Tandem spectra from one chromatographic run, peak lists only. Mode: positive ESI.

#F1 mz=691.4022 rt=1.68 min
184.0732 (91), 479.3336 (51), 496.3380 (271), 497.3425 (999)

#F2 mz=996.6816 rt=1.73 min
104.1074 (45), 426.3615 (17), 427.3687 (43), 480.3654 (14), 496.3469 (42), 497.3329 (42), 501.3251 (14), 501.3505 (65), 518.3173 (118), 519.3171 (19), 519.3353 (14), 520.3268 (14), 522.3585 (52), 544.3376 (34), 544.3583 (29), 696.2379 (38), 754.3282 (23), 754.3449 (103), 769.3010 (38), 802.5215 (12), 833.3463 (24), 874.3794 (18), 934.4257 (13), 936.4388 (57), 936.4793 (32), 976.5264 (26), 977.7434 (26), 996.6835 (999)

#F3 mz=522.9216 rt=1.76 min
86.0982 (55), 104.1083 (197), 125.0003 (84), 166.0616 (23), 184.0734 (999), 258.1091 (32), 339.2908 (49), 445.2701 (23), 504.3456 (406), 505.3481 (44), 520.7136 (31)

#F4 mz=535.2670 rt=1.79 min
59.0646 (264), 104.1089 (55), 184.0766 (72), 185.0768 (57), 195.0422 (9), 256.9699 (29), 321.2155 (56), 414.9590 (37), 435.1804 (28), 445.1925 (9), 496.7830 (40), 504.2798 (30), 505.8237 (10), 535.2723 (999)

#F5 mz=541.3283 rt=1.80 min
86.0990 (7), 104.1083 (116), 162.9434 (9), 184.0734 (21), 192.9617 (8), 240.1011 (23), 286.9328 (10), 316.9564 (11), 320.2025 (7), 321.2098 (33), 339.2944 (26), 441.2097 (9), 445.2042 (36), 445.2624 (8), 457.2019 (48), 458.1567 (9), 500.2040 (7), 501.2359 (19), 504.2778 (40), 504.3457 (131), 511.7875 (38), 511.8008 (24), 523.3458 (7), 539.6004 (9), 541.3309 (999)

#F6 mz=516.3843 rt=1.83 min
135.0802 (52), 313.2519 (236), 327.2857 (402), 333.2987 (81), 457.2928 (999), 499.3592 (597)

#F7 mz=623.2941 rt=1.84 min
104.1087 (108), 184.0725 (115), 185.0775 (8), 343.1927 (17), 457.1980 (13), 623.2997 (999)

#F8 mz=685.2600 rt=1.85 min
116.9675 (82), 195.0353 (999), 229.0069 (30), 641.4221 (20), 685.2599 (447)

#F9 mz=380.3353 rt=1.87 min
71.0870 (32), 89.0620 (76), 133.0880 (76), 150.0245 (39), 177.1137 (25), 195.1217 (81), 222.0834 (24), 319.1950 (165), 319.2223 (24), 320.1980 (999), 320.2270 (36), 337.2086 (50), 338.2072 (113), 339.1954 (20), 363.3127 (600), 380.3366 (177)

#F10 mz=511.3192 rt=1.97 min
86.0985 (47), 104.1085 (227), 105.1115 (63), 125.0005 (67), 166.0629 (23), 184.0737 (999), 185.0766 (289), 258.1103 (25), 327.2899 (20), 328.2936 (58), 434.2744 (22), 493.3487 (425), 509.7447 (55)

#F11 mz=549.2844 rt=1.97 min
59.0642 (147), 86.0987 (14), 104.1082 (86), 105.1107 (22), 125.0002 (18), 184.0739 (323), 185.0763 (73), 435.1705 (24), 472.2878 (10), 489.2371 (18), 490.2424 (74), 493.2791 (17), 531.3632 (132), 547.5574 (16), 547.6413 (22), 549.2919 (999)

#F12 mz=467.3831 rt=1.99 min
59.0628 (624), 165.0316 (119), 195.0305 (172), 195.0452 (43), 467.3793 (999)

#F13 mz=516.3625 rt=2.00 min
104.1097 (47), 131.0094 (20), 161.0147 (25), 327.2902 (82), 413.2684 (102), 457.2894 (635), 486.2991 (20), 516.3629 (999)

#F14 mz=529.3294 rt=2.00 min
57.0741 (6), 86.1001 (19), 104.1084 (135), 118.9328 (11), 162.9436 (28), 184.0752 (8), 192.9603 (8), 236.9884 (8), 240.0974 (19), 260.9190 (16), 301.9857 (9), 309.2051 (21), 316.9471 (16), 327.2899 (46), 336.6522 (7), 433.2023 (19), 433.2748 (19), 445.1989 (29), 489.2307 (22), 490.7857 (29), 492.2694 (37), 492.3434 (120), 492.3690 (12), 498.1917 (6), 499.7904 (73), 527.6602 (12), 527.6909 (9), 529.3293 (999)

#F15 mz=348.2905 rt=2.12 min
81.0698 (254), 313.2679 (999)

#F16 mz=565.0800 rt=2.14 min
116.9682 (26), 195.0356 (223), 268.9499 (41), 310.9982 (50), 329.0075 (135), 371.0541 (999), 565.0826 (91)

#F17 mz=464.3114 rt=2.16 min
116.9691 (57), 171.1387 (120), 195.0316 (43), 195.0384 (37), 282.0510 (44), 292.3042 (388), 310.3090 (152), 382.2129 (34), 423.1854 (63), 423.2091 (36), 446.3029 (139), 447.3469 (19), 464.3107 (999)

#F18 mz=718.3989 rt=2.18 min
184.0737 (307), 506.3612 (34), 524.3726 (999), 718.4006 (217)

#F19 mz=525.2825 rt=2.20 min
86.0978 (31), 125.0003 (59), 184.0737 (999), 185.0765 (281), 507.3664 (68)

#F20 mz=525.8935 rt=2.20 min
86.0990 (33), 125.0000 (71), 184.0736 (999), 185.0764 (251), 507.3649 (114), 523.7540 (28)

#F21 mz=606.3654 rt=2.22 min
104.1079 (52), 146.9809 (22), 184.0755 (67), 217.0229 (16), 218.0202 (48), 221.0088 (43), 240.1087 (39), 266.0582 (47), 341.3032 (46), 412.0330 (15), 412.0569 (69), 443.2461 (53), 487.2822 (248), 490.3116 (77), 506.3630 (24), 546.3524 (605), 546.3928 (25), 547.2935 (50), 606.3639 (999)

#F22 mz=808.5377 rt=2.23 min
104.1098 (28), 146.9809 (36), 284.3280 (26), 341.3021 (35), 341.3217 (21), 369.1835 (44), 449.2652 (33), 487.2759 (297), 488.2853 (133), 524.3771 (62), 546.3538 (999), 547.3583 (530), 547.3956 (36), 547.4238 (36), 614.1807 (186), 614.2106 (76), 696.2720 (20), 696.2960 (31), 752.3007 (21), 752.3290 (215), 808.5352 (524)

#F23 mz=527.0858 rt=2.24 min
86.0987 (38), 125.0014 (56), 184.0728 (999), 185.0793 (615), 186.0769 (266), 343.3544 (46), 508.3690 (187)

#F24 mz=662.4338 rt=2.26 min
104.1076 (8), 125.0058 (13), 184.0735 (316), 546.3545 (30), 561.1232 (18), 602.3077 (9), 660.3417 (20), 662.4408 (999)

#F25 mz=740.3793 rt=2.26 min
341.3076 (37), 487.2816 (185), 546.3533 (999), 740.3834 (148)

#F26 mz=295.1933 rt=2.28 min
56.9677 (10), 116.9680 (64), 134.9842 (15), 195.0363 (69), 237.0829 (114), 251.1305 (5), 295.1948 (999)

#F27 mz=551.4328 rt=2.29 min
86.1002 (41), 184.0724 (999), 185.0763 (207), 185.9440 (21), 217.0184 (23), 232.9874 (73), 295.1939 (940), 295.2196 (28), 313.2093 (68), 439.1382 (32), 445.1818 (22), 449.1252 (22), 491.2298 (309), 506.3578 (122), 509.2254 (23), 521.2718 (35), 533.3745 (176), 533.4177 (35), 551.4310 (419)

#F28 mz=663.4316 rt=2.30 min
104.1088 (19), 146.9816 (21), 184.0752 (117), 195.0334 (15), 341.3170 (19), 469.3076 (76), 487.2823 (265), 525.3790 (16), 546.3536 (721), 546.3827 (46), 603.2285 (17), 603.3204 (51), 663.4354 (999)

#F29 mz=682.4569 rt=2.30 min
104.1077 (109), 203.0087 (22), 262.0829 (30), 384.1829 (37), 459.2194 (22), 487.2785 (70), 502.7785 (32), 506.2868 (23), 524.7968 (35), 546.3560 (62), 554.3343 (999), 562.3138 (86), 605.1832 (21), 622.3418 (316), 664.2612 (59), 682.4583 (282)

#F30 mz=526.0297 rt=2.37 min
86.0985 (55), 104.1077 (208), 105.1116 (48), 125.0008 (111), 126.0047 (20), 166.0628 (24), 184.0736 (999), 185.0765 (283), 258.1117 (28), 341.3090 (21), 342.3085 (58), 448.2903 (38), 507.3643 (526), 508.3658 (47), 523.7065 (25), 523.7385 (35)

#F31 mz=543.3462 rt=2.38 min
86.0993 (11), 104.1080 (127), 162.9466 (23), 163.0164 (7), 184.0738 (11), 192.9557 (8), 236.9833 (6), 240.0989 (16), 260.9259 (10), 296.0605 (6), 316.9513 (15), 323.2280 (15), 341.3061 (41), 346.0152 (6), 447.2178 (22), 447.2889 (16), 459.2207 (33), 477.2325 (7), 503.2445 (22), 504.8027 (14), 506.2906 (29), 506.3613 (146), 513.8077 (64), 541.6240 (15), 541.6564 (6), 543.3455 (999)

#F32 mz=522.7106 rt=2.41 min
104.1096 (204), 125.0031 (58), 184.0728 (999), 504.3415 (195), 506.3630 (117)

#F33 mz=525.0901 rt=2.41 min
86.0980 (80), 104.1087 (221), 125.0007 (119), 166.0619 (35), 184.0738 (999), 185.0770 (26), 258.1102 (41), 341.3071 (54), 447.2868 (39), 506.3609 (477), 507.3615 (76), 522.7096 (60)

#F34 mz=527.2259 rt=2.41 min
60.0872 (40), 86.0985 (64), 87.1020 (67), 104.1088 (283), 105.1115 (115), 106.1124 (64), 125.0020 (111), 126.0034 (44), 127.0042 (60), 166.0631 (33), 168.0652 (30), 184.0744 (999), 185.0770 (510), 186.0778 (489), 187.0803 (112), 343.3283 (103), 344.3144 (52), 450.2916 (79), 507.3535 (63), 508.3698 (148), 509.3693 (560), 525.6797 (42)

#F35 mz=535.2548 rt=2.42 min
104.1080 (153), 164.9797 (25), 184.0748 (133), 221.0083 (29), 240.1046 (61), 286.0118 (99), 311.2930 (173), 431.2636 (41), 483.8827 (172), 490.3178 (521), 506.3561 (999)

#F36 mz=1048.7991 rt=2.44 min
184.0740 (153), 506.3611 (118), 507.3644 (113), 524.3720 (999), 525.3754 (998), 539.3893 (51), 627.4718 (102), 628.4754 (143), 1045.4086 (240)

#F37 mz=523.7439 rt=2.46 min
86.0983 (20), 104.1084 (221), 124.9999 (35), 184.0738 (999), 185.0764 (20), 258.1100 (56), 341.3050 (50), 447.2893 (31), 506.3611 (802)

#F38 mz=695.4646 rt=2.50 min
104.1095 (102), 184.0724 (70), 262.0835 (52), 384.1819 (34), 487.2870 (53), 506.3653 (62), 524.3679 (55), 554.3365 (999), 562.3215 (30), 562.5430 (24), 579.5301 (33), 580.5371 (319), 605.1961 (67), 635.1941 (34), 637.4572 (35), 695.4554 (340)

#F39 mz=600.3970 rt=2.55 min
104.1071 (112), 184.0732 (277), 203.1428 (64), 219.1727 (999), 458.1522 (120), 506.3153 (76), 559.1697 (106), 562.3139 (106), 582.3914 (162)

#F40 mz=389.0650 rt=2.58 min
116.9683 (334), 134.9782 (43), 152.9891 (25), 195.0361 (999), 371.0554 (158), 389.0655 (53)

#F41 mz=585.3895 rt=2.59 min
116.9677 (13), 163.1113 (19), 195.0359 (39), 203.1416 (18), 219.1741 (507), 220.1778 (652), 221.1814 (260), 512.3056 (14), 525.2238 (44), 568.3474 (13), 568.3810 (13), 585.3929 (999)

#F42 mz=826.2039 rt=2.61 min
239.0509 (40), 295.1055 (24), 337.0226 (157), 393.0886 (228), 413.0618 (30), 469.1161 (151), 525.1802 (643), 543.3582 (25), 581.2417 (999), 614.1766 (40), 616.1730 (60), 632.1709 (764), 632.2319 (23), 637.3067 (304), 637.3386 (36), 659.2819 (23), 795.8997 (20), 826.2026 (846)

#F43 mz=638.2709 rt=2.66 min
337.0239 (86), 338.0267 (44), 393.0875 (69), 394.0897 (60), 469.1185 (31), 470.1204 (49), 525.1808 (102), 526.1843 (279), 581.2426 (193), 582.2477 (999), 636.2873 (21)

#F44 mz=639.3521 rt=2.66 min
337.0239 (46), 338.0276 (51), 339.0277 (35), 393.0876 (39), 394.0907 (48), 395.0920 (45), 470.1187 (34), 471.1270 (41), 525.1826 (26), 526.1835 (134), 527.1855 (267), 581.2443 (21), 582.2464 (261), 583.2496 (999), 637.2828 (22)

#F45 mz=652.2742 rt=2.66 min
147.1206 (72), 184.0728 (807), 184.0881 (108), 337.0240 (567), 338.0247 (178), 339.0278 (257), 393.0872 (158), 394.0935 (138), 395.0912 (119), 470.1219 (259), 471.1210 (466), 526.1776 (274), 527.1786 (91), 527.1976 (450), 582.2445 (144), 583.2455 (999), 583.2832 (144), 637.3008 (151)

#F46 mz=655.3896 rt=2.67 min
337.0243 (26), 393.0859 (23), 525.1805 (42), 526.1845 (102), 581.2432 (84), 582.2470 (422), 637.3040 (42), 638.3096 (999)

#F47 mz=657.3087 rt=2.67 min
337.0241 (26), 393.0834 (23), 394.0932 (21), 525.1845 (36), 526.1821 (73), 527.1884 (32), 528.1913 (51), 581.2429 (96), 582.2482 (176), 583.2504 (109), 584.2527 (311), 616.1813 (65), 637.3063 (201), 638.3101 (206), 639.3115 (74), 640.3155 (999), 654.3369 (25)

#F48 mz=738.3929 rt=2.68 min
101.0703 (9), 101.1176 (10), 102.0929 (65), 102.1298 (30), 337.0240 (17), 393.0925 (11), 525.1921 (56), 581.2453 (177), 581.2875 (14), 637.3067 (419), 659.2910 (61), 679.3850 (30), 720.3016 (35), 735.2673 (20), 736.0409 (10), 738.3933 (999)

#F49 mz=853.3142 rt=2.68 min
217.0175 (334), 659.2874 (622), 793.2419 (13), 850.5903 (29), 853.3149 (999)

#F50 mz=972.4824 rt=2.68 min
581.2428 (134), 637.3058 (999), 654.3311 (269), 972.4827 (210)

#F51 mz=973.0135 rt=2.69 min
525.1813 (22), 581.2423 (118), 582.2441 (51), 637.3054 (999), 638.3085 (508), 654.3328 (269), 655.3377 (129)

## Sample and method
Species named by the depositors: Homo sapiens/Rattus norvegicus
Method: QTOF positive mode
Title: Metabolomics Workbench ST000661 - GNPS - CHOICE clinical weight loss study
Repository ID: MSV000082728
